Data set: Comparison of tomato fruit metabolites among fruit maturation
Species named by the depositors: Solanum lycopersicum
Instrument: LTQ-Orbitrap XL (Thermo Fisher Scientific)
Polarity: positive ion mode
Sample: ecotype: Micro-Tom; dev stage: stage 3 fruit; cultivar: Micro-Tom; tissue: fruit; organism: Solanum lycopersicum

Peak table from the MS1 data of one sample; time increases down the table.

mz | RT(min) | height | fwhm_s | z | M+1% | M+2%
541.299 | 25.18 | 1.5e6 | 12 | 2 | 59 | -
474.358 | 25.18 | 6.9e5 | 10 | 1 | 29 | 3
1064.563 | 25.20 | 1.7e6 | 12 | 1 | 54 | -
526.293 | 25.27 | 9.3e5 | 11 | 2 | 57 | -
1035.556 | 25.30 | 4.8e5 | 11 | - | - | -
118.395 | 25.38 | 8.9e5 | 7 | - | - | -
1100.079 | 25.38 | 5.1e5 | 8 | - | - | -
1100.584 | 25.44 | 7.7e6 | 23 | 1 | 67 | 17
1101.086 | 25.44 | 4.0e6 | 16 | 2 | 130 | -
741.442 | 25.44 | 3.8e6 | 17 | 1 | 43 | 10
102.091 | 25.44 | 1.3e6 | 26 | - | - | -
902.511 | 25.44 | 1.2e6 | 12 | - | - | -
122.288 | 25.44 | 5.1e5 | 22 | - | - | -
1065.547 | 25.46 | 3.3e7 | 13 | 1 | 57 | 19
1074.061 | 25.46 | 3.4e6 | 13 | 2 | 115 | -
118.395 | 25.46 | 2.3e6 | 8 | 1 | 11 | -
1066.049 | 25.46 | 1.6e6 | 11 | 1 | 30 | -
118.506 | 25.46 | 1.3e6 | 13 | 1 | 3 | -
903.497 | 25.46 | 9.4e5 | 14 | 1 | 47 | 13
1082.575 | 25.46 | 8.6e5 | 13 | 1 | 41 | 21
579.389 | 25.49 | 2.7e6 | 16 | 1 | 35 | 7
114.951 | 25.51 | 4.4e5 | 4 | - | - | -
578.405 | 25.59 | 3.5e7 | 12 | 1 | 36 | 7
526.293 | 25.59 | 1.5e7 | 15 | 2 | 56 | -
295.102 | 25.59 | 7.1e6 | 12 | 1 | 11 | 2
416.352 | 25.59 | 6.0e6 | 12 | 1 | 28 | 4
457.155 | 25.59 | 5.1e6 | 14 | 1 | 18 | 3
325.113 | 25.59 | 3.4e6 | 15 | 1 | 13 | 1
163.060 | 25.59 | 1.1e6 | 15 | 1 | 6 | -
436.754 | 25.59 | 1.0e6 | 15 | 2 | 50 | -
145.050 | 25.59 | 8.0e5 | 5 | - | - | -
517.780 | 25.59 | 7.8e5 | 14 | 2 | 62 | -
370.733 | 25.59 | 5.7e5 | 14 | 2 | 35 | -
487.166 | 25.59 | 5.0e5 | 12 | 1 | 20 | -
451.759 | 25.59 | 4.6e5 | 14 | 2 | 47 | -
619.208 | 25.59 | 4.5e5 | 12 | 1 | 20 | -
1034.553 | 25.61 | 3.2e7 | 12 | 1 | 55 | 18
114.951 | 25.61 | 2.2e6 | 11 | - | - | -
1067.575 | 25.61 | 1.4e6 | 10 | 2 | 162 | -
740.458 | 25.61 | 1.4e6 | 12 | 1 | 43 | 9
102.091 | 25.61 | 1.2e6 | 11 | - | - | -
115.062 | 25.61 | 1.2e6 | 9 | - | - | -
872.500 | 25.61 | 1.1e6 | 12 | 1 | 46 | 11
145.050 | 25.68 | 6.7e5 | 26 | - | - | -
102.091 | 25.72 | 1.2e6 | 6 | - | - | -
102.091 | 25.80 | 8.6e5 | 9 | - | - | -
902.511 | 25.83 | 3.6e6 | 11 | 1 | 48 | 15
102.091 | 25.92 | 1.0e6 | 7 | - | - | -
680.400 | 26.04 | 8.5e5 | 12 | 1 | 33 | 8
577.291 | 26.04 | 4.9e5 | 12 | 2 | 60 | -
145.050 | 26.11 | 5.3e5 | 17 | - | - | -
903.495 | 26.26 | 2.3e6 | 11 | 1 | 47 | 13
102.091 | 26.43 | 1.2e6 | 27 | - | - | -
145.050 | 26.43 | 5.2e5 | 87 | - | - | -
102.091 | 26.49 | 1.0e6 | 12 | - | - | -
696.192 | 26.52 | 3.2e6 | 12 | 1 | 37 | 8
679.166 | 26.52 | 8.9e5 | 12 | 1 | 36 | 8
499.123 | 26.52 | 7.4e5 | 12 | 1 | 26 | 4
517.134 | 26.52 | 5.5e5 | 12 | 1 | 27 | 3
102.091 | 26.75 | 1.1e6 | 15 | - | - | -
807.345 | 26.75 | 7.4e5 | 11 | 1 | 47 | 10
1181.595 | 26.97 | 5.7e5 | 12 | 1 | 62 | 23
102.091 | 27.10 | 1.2e6 | 25 | - | - | -
807.345 | 27.13 | 7.3e5 | 12 | 1 | 44 | 12
645.292 | 27.13 | 4.6e5 | 12 | 1 | 34 | 8
533.301 | 27.25 | 6.2e5 | 12 | 2 | 64 | -
1048.569 | 27.28 | 1.2e6 | 11 | 1 | 53 | 16
592.421 | 27.28 | 6.8e5 | 12 | 1 | 36 | 7
102.091 | 27.49 | 1.3e6 | 38 | - | - | -
102.091 | 27.83 | 9.1e5 | 12 | - | - | -
145.050 | 27.86 | 4.8e5 | 7 | - | - | -
102.091 | 27.94 | 1.3e6 | 17 | - | - | -
273.071 | 28.09 | 8.5e5 | 16 | 1 | 19 | -
273.068 | 28.09 | 7.2e5 | 13 | 1 | 23 | -
273.081 | 28.09 | 7.2e5 | 13 | 1 | 17 | 109
368.021 | 28.12 | 7.3e5 | 22 | 1 | 18 | -
273.075 | 28.14 | 7.8e7 | 19 | 1 | 17 | 1
569.102 | 28.14 | 1.2e6 | 19 | 1 | 34 | 6
153.018 | 28.14 | 6.0e5 | 19 | 1 | 8 | -
598.056 | 28.18 | 5.4e5 | 22 | 1 | 29 | 5
102.091 | 28.35 | 1.1e6 | 9 | - | - | -
102.091 | 28.43 | 1.3e6 | 15 | - | - | -
102.091 | 28.54 | 1.2e6 | 10 | - | - | -
303.086 | 28.88 | 1.4e6 | 15 | 1 | 18 | 1
102.091 | 29.02 | 1.2e6 | 19 | - | - | -
102.091 | 30.71 | 1.1e6 | 13 | - | - | -
249.206 | 31.10 | 1.1e6 | 29 | 1 | 14 | 1
102.091 | 31.13 | 1.1e6 | 10 | - | - | -
102.091 | 31.33 | 1.2e6 | 11 | - | - | -
1093.237 | 31.64 | 7.2e6 | 14 | 2 | 66 | -
1092.736 | 31.64 | 2.4e6 | 14 | - | - | -
121.471 | 31.64 | 4.9e5 | 12 | - | - | -
121.499 | 31.64 | 4.4e5 | 14 | - | - | -
1092.986 | 31.67 | 5.2e6 | 14 | 2 | 126 | -
1107.492 | 31.93 | 4.7e5 | 14 | 1 | 23 | -
102.091 | 32.48 | 1.3e6 | 11 | - | - | -
102.091 | 32.57 | 1.3e6 | 30 | - | - | -
810.415 | 32.57 | 5.6e5 | 2667 | 2 | 85 | -
228.196 | 32.94 | 8.0e5 | 35 | 1 | 13 | -
102.091 | 33.09 | 8.9e5 | 7 | - | - | -
102.091 | 33.28 | 9.7e5 | 21 | - | - | -
577.373 | 33.28 | 8.7e5 | 13 | 1 | 33 | 7
102.091 | 33.64 | 1.2e6 | 30 | - | - | -
102.091 | 34.10 | 9.5e5 | 8 | - | - | -
102.091 | 34.43 | 1.0e6 | 6 | - | - | -
102.091 | 34.53 | 1.0e6 | 8 | - | - | -
102.091 | 34.73 | 1.1e6 | 25 | - | - | -
253.086 | 34.88 | 2.6e6 | 19 | 1 | 17 | 2
102.091 | 35.08 | 7.6e5 | 11 | - | - | -
102.091 | 35.31 | 8.4e5 | 10 | - | - | -
102.091 | 35.64 | 7.1e5 | 6 | - | - | -
102.091 | 36.30 | 8.3e5 | 10 | - | - | -
102.091 | 36.93 | 7.1e5 | 10 | - | - | -
102.091 | 37.06 | 6.3e5 | 12 | - | - | -
102.091 | 37.52 | 7.0e5 | 18 | - | - | -
102.091 | 37.96 | 7.2e5 | 44 | - | - | -
102.091 | 38.35 | 6.7e5 | 16 | - | - | -
102.091 | 39.42 | 6.2e5 | 14 | - | - | -
102.091 | 39.75 | 6.5e5 | 20 | - | - | -
654.333 | 40.27 | 3.8e6 | 17 | 1 | 30 | 6
247.118 | 40.27 | 5.2e5 | 17 | 1 | 12 | -
102.091 | 40.49 | 7.5e5 | 31 | - | - | -
288.253 | 40.75 | 4.9e5 | 23 | 1 | 17 | -
318.300 | 40.94 | 9.0e5 | 19 | 1 | 20 | 2
102.091 | 40.97 | 6.3e5 | 15 | - | - | -
415.211 | 41.07 | 4.8e5 | 17 | 1 | 26 | 3
432.238 | 41.07 | 4.6e5 | 17 | 1 | 24 | -
102.091 | 41.16 | 6.2e5 | 11 | - | - | -
102.091 | 41.26 | 6.6e5 | 32 | - | - | -
102.091 | 41.83 | 6.4e5 | 10 | - | - | -
102.091 | 42.06 | 7.3e5 | 16 | - | - | -
102.091 | 42.42 | 6.2e5 | 10 | - | - | -
102.091 | 42.95 | 6.5e5 | 24 | - | - | -
102.091 | 43.61 | 6.0e5 | 12 | - | - | -
102.091 | 43.84 | 6.2e5 | 22 | - | - | -
102.091 | 44.40 | 5.5e5 | 34 | - | - | -
102.091 | 44.86 | 5.5e5 | 26 | - | - | -
102.091 | 45.29 | 5.7e5 | 20 | - | - | -
102.091 | 45.92 | 6.2e5 | 40 | - | - | -
102.091 | 46.41 | 5.1e5 | 14 | - | - | -
102.091 | 46.75 | 5.9e5 | 46 | - | - | -
102.091 | 47.50 | 4.7e5 | 14 | - | - | -
102.091 | 47.77 | 5.5e5 | 30 | - | - | -
316.285 | 47.90 | 6.0e5 | 23 | 1 | 19 | 2
102.091 | 48.09 | 5.3e5 | 31 | - | - | -
102.091 | 50.11 | 5.7e5 | 52 | - | - | -
102.091 | 50.56 | 5.8e5 | 16 | - | - | -
102.091 | 50.93 | 5.3e5 | 30 | - | - | -
102.091 | 51.42 | 4.5e5 | 10 | - | - | -
102.091 | 51.62 | 4.9e5 | 47 | - | - | -
102.091 | 52.27 | 4.5e5 | 10 | - | - | -
102.091 | 52.77 | 4.5e5 | 28 | - | - | -
102.091 | 53.56 | 4.4e5 | 37 | - | - | -
254.248 | 54.44 | 6.6e5 | 21 | 1 | 17 | 1
344.316 | 54.90 | 4.6e5 | 26 | 1 | 22 | 2
724.411 | 54.96 | 1.1e6 | 20 | 1 | 37 | 9
102.091 | 55.29 | 4.6e5 | 41 | - | - | -
702.536 | 56.39 | 5.3e5 | 36 | 1 | 37 | -
658.510 | 56.51 | 7.9e5 | 40 | 1 | 35 | -
614.484 | 56.69 | 1.0e6 | 38 | 1 | 35 | 6
570.457 | 56.86 | 1.3e6 | 37 | 1 | 34 | 5
526.431 | 57.05 | 1.3e6 | 39 | - | - | -
482.405 | 57.25 | 1.2e6 | 40 | 1 | 28 | 3
438.379 | 57.43 | 1.0e6 | 37 | 1 | 25 | 3
394.353 | 57.66 | 5.0e5 | 40 | 1 | 23 | -
256.263 | 59.67 | 4.7e5 | 21 | 1 | 17 | -
672.526 | 59.98 | 6.1e5 | 46 | 1 | 36 | -
628.499 | 60.13 | 8.4e5 | 45 | 1 | 33 | 8
584.473 | 60.40 | 1.0e6 | 46 | 1 | 31 | -
540.447 | 60.58 | 1.1e6 | 49 | 1 | 31 | 5
496.421 | 60.87 | 1.1e6 | 50 | 1 | 29 | 4
452.394 | 61.12 | 9.5e5 | 49 | 1 | 27 | 3
408.368 | 61.36 | 5.0e5 | 50 | 1 | 24 | -
282.279 | 61.50 | 4.5e6 | 22 | 1 | 19 | 2
654.332 | 66.61 | 1.1e6 | 20 | 1 | 36 | 7
637.305 | 66.64 | 1.6e6 | 20 | 1 | 35 | 8
338.342 | 74.34 | 1.1e6 | 25 | 1 | 23 | 3
112.018 | 97.86 | 6.1e5 | 7 | - | - | -
111.020 | 97.88 | 3.2e6 | 4 | - | - | -
139.988 | 97.88 | 2.8e6 | 6 | 1 | 4 | 39
184.986 | 97.88 | 2.2e6 | 6 | 1 | 6 | 40
140.996 | 97.88 | 6.4e5 | 7 | 1 | 4 | 39
182.985 | 97.88 | 4.6e5 | 4 | - | - | -
141.959 | 97.90 | 1.2e6 | 4 | - | - | -
111.020 | 97.93 | 1.6e6 | 6 | - | - | -
113.964 | 97.93 | 5.5e5 | 7 | - | - | -
154.990 | 97.93 | 5.4e5 | 7 | 1 | 6 | 33
132.004 | 97.93 | 4.4e5 | 4 | - | - | -
158.003 | 98.00 | 8.4e5 | 6 | - | - | -
154.990 | 98.09 | 5.6e5 | 26 | - | - | -
132.004 | 98.12 | 6.3e5 | 18 | 1 | 3 | -
141.959 | 98.15 | 1.1e6 | 26 | - | - | -
113.964 | 98.15 | 5.7e5 | 34 | 1 | 2 | -
158.003 | 98.18 | 1.1e6 | 22 | - | - | -
201.008 | 98.39 | 8.3e5 | 27 | - | - | -
132.004 | 98.42 | 5.2e5 | 32 | - | - | -
158.003 | 98.45 | 1.0e6 | 11 | - | - | -
113.964 | 98.51 | 5.0e5 | 19 | - | - | -
141.959 | 98.53 | 1.2e6 | 28 | - | - | -
158.003 | 98.77 | 8.1e5 | 7 | - | - | -
141.959 | 98.80 | 1.0e6 | 9 | - | - | -
141.959 | 99.15 | 1.2e6 | 14 | - | - | -
201.008 | 99.15 | 9.7e5 | 61 | - | - | -
102.091 | 99.15 | 8.7e5 | 30 | - | - | -
141.959 | 99.27 | 1.1e6 | 12 | - | - | -
102.091 | 99.47 | 9.2e5 | 7 | - | - | -
102.091 | 99.53 | 1.1e6 | 23 | - | - | -
141.959 | 99.53 | 1.1e6 | 14 | - | - | -
